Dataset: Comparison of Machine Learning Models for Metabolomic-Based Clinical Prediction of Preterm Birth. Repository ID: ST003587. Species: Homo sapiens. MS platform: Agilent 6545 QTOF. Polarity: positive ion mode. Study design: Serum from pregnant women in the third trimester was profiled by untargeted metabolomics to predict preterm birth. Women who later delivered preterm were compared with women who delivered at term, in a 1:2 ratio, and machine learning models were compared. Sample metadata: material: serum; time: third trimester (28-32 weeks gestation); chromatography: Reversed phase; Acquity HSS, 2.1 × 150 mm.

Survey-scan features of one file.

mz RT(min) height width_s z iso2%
240.129 7.44 2.1e3 4 2 -
349.204 7.44 2.0e3 4 2 -
57.069 7.44 1.9e3 7 - -
309.166 7.44 1.5e3 8 - -
107.967 7.44 1.3e3 4 - -
190.001 7.44 1.2e3 6 - -
475.256 7.44 1.1e3 4 - -
245.621 7.44 1.0e3 3 - -
512.203 7.44 9.9e2 4 - -
247.620 7.44 9.3e2 4 - -
364.117 7.44 8.2e2 6 - -
321.084 7.44 7.1e2 4 - -
276.157 7.44 7.0e2 4 - -
191.996 7.44 5.9e2 5 - -
223.049 7.44 5.6e2 5 - -
309.128 7.45 2.2e3 6 - -
109.101 7.45 1.4e3 7 - -
369.188 7.45 9.5e2 9 - -
482.739 7.45 6.3e2 4 2 -
251.125 7.45 1.8e3 7 - -
259.136 7.45 6.0e2 3 - -
170.083 7.46 1.8e3 8 - -
318.075 7.46 1.4e3 9 - -
349.157 7.46 1.0e3 5 - -
325.164 7.46 9.6e2 5 - -
313.097 7.46 8.4e2 7 - -
178.070 7.46 7.0e2 7 - -
353.192 7.46 6.7e2 9 - -
245.115 7.47 2.6e3 4 - -
307.151 7.47 7.0e2 13 - -
112.991 7.47 6.7e2 8 - -
175.079 7.48 1.6e3 8 - -
369.224 7.48 9.7e2 3 - -
172.028 7.48 1.8e3 8 - -
279.156 7.48 1.3e3 9 - -
281.135 7.48 8.9e2 5 - -
313.198 7.49 2.4e3 5 1 -
290.268 7.49 1.2e3 4 - -
261.145 7.49 1.1e3 6 - -
315.177 7.49 1.0e3 5 - -
385.182 7.49 7.9e2 6 - -
310.201 7.49 6.7e2 5 - -
292.190 7.49 6.0e2 4 - -
371.203 7.49 5.9e2 8 - -
293.135 7.49 1.8e3 4 1 -
289.141 7.49 8.1e2 4 - -
359.203 7.50 1.1e3 6 - -
282.113 7.50 1.0e3 3 - -
259.132 7.50 6.0e2 6 - -
233.151 7.50 5.4e2 3 - -
249.146 7.50 1.9e3 7 - -
311.146 7.51 8.5e2 7 - -
363.213 7.51 6.5e2 4 - -
315.133 7.51 5.7e2 3 - -
293.172 7.52 1.6e3 9 - -
205.119 7.52 8.6e2 7 - -
223.169 7.52 8.4e2 5 - -
243.159 7.52 2.2e3 3 1 -
247.130 7.52 1.8e3 5 - -
211.130 7.53 2.5e3 4 - -
261.169 7.53 1.3e3 3 - -
277.141 7.53 1.2e3 6 - -
229.143 7.53 8.0e2 4 - -
403.229 7.53 9.0e2 7 - -
295.187 7.53 7.8e2 9 - -
337.161 7.55 1.1e3 4 - -
462.279 7.56 2.8e3 10 - -
481.814 7.56 9.3e2 9 2 -
367.210 7.56 7.5e2 4 - -
506.305 7.57 2.3e3 9 2 -
415.775 7.57 8.3e2 9 2 -
396.240 7.57 2.1e3 9 - -
725.464 7.57 1.4e3 10 1 -
459.802 7.57 1.2e3 8 - -
393.187 7.57 9.2e2 4 - -
526.343 7.57 5.3e2 9 - -
440.266 7.58 3.0e3 9 2 -
132.004 7.58 1.4e3 87 - -
374.227 7.58 1.2e3 10 - -
572.344 7.58 1.0e3 9 2 -
813.515 7.58 6.1e2 11 - -
451.288 7.58 6.0e2 9 2 -
547.853 7.58 5.9e2 11 - -
569.867 7.58 5.2e2 9 - -
418.253 7.58 2.7e3 9 2 -
484.292 7.58 2.4e3 10 2 -
528.318 7.58 1.9e3 9 2 -
550.331 7.58 1.4e3 10 2 -
219.135 7.58 1.1e3 15 - -
447.255 7.58 7.4e2 19 - -
396.742 7.59 9.3e2 10 - -
594.358 7.59 7.7e2 9 - -
525.841 7.59 7.7e2 9 - -
429.275 7.59 5.7e2 9 2 -
68.993 7.59 3.4e3 82 - -
158.154 7.59 2.0e3 4 - -
462.781 7.59 1.3e3 10 - -
437.788 7.59 1.0e3 9 - -
769.490 7.59 9.2e2 10 - -
681.438 7.60 1.5e3 10 1 -
